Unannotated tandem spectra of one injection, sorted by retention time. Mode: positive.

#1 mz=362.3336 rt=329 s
strong (>30%): 105.041 362.334
medium (5-30%): 83.053 95.056 97.072 100.046 103.026 106.045 109.073 121.074 122.070 123.092 133.075 245.213 256.251 263.222 280.250 348.263 360.318
weak (<5%): 114.064 147.092 149.000

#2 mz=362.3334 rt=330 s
strong (>30%): 105.041
medium (5-30%): 83.054 95.055 106.045 109.073 122.070 256.251 360.318 362.333
weak (<5%): 81.038 91.023 97.071 103.025 121.075 123.090 133.077 147.093 161.110 245.212 263.223 280.250 348.263

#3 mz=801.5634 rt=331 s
strong (>30%): 126.065 192.117 194.060 317.258 390.255 406.249 503.305 515.342 531.338
medium (5-30%): 207.082 210.130 220.152 235.115 274.202 318.194 333.255 361.250 401.271 419.282 506.269 532.340 801.563

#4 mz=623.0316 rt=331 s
strong (>30%): 310.300 477.985 540.004 623.031
medium (5-30%): 289.931 311.303 331.943 351.951 393.964 413.972 415.966 455.983 457.979 475.990 541.007 558.015
weak (<5%): 269.924 291.927 478.986

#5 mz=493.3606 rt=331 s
strong (>30%): 113.032 254.197 378.330 381.303
medium (5-30%): 100.083 117.043 131.060 146.095 236.186 255.201 322.265 335.297 350.260 353.308 363.293 364.312 379.334 382.308 398.275 434.252 460.334
weak (<5%): 414.307

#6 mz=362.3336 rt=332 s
strong (>30%): 105.041
medium (5-30%): 83.054 95.055 106.044 109.073 122.070 360.318 362.332
weak (<5%): 79.022 81.037 97.073 100.083 103.026 123.091 133.076 137.108 147.094 149.112 256.249 263.223 280.254 348.264

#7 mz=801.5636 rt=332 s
strong (>30%): 126.066 192.117 194.060 317.259 318.192 390.254 401.271 503.306 515.344 531.337
medium (5-30%): 207.082 210.131 220.151 274.202 333.255 361.250 406.250 419.284 473.331 506.268 532.342 801.563

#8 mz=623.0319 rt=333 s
strong (>30%): 477.986 540.005 623.031
medium (5-30%): 289.932 310.300 331.945 351.951 393.965 413.972 415.967 455.983 457.979 475.990 541.007 558.015
weak (<5%): 311.303 395.961 478.985

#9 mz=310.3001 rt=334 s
strong (>30%): 72.011 310.300
medium (5-30%): 100.046 114.064 128.082 142.099 156.116 170.133 184.150
weak (<5%): 69.035 83.054 95.056 97.072 102.062 116.080 130.097 135.093 212.185 226.200 228.217 256.249 268.285

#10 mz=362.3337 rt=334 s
strong (>30%): 105.041
medium (5-30%): 95.056 106.045 122.070 256.249 360.317 362.334
weak (<5%): 79.022 81.038 83.054 97.071 100.046 103.025 107.057 109.073 123.090 133.076 147.093 163.126 245.210 263.225 280.251

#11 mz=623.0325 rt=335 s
strong (>30%): 477.985 540.004 623.031
medium (5-30%): 289.932 331.944 351.951 393.964 413.970 415.965 455.983 457.980 475.989 541.005 558.015
weak (<5%): 269.923 287.937 291.926 329.948 353.947 373.956

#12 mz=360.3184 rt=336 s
strong (>30%): 105.041
medium (5-30%): 95.055 103.025 106.045 109.074 122.070 256.249 263.224 360.318
weak (<5%): 81.038 83.053 93.039 97.071 100.047 107.058 121.073 123.091 128.081 147.094 161.110 245.211 280.251

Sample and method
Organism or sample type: Moorena bouillonii
MS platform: impact HD
Latitude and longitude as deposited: 13.65 N, 144.85 E
Setting: Guam
Shrimp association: shrimp
Material: cyanobacterial biomass
Extract: dichloromethane-methanol (2:1)
Study: Moorena bouillonii extracts
Accession: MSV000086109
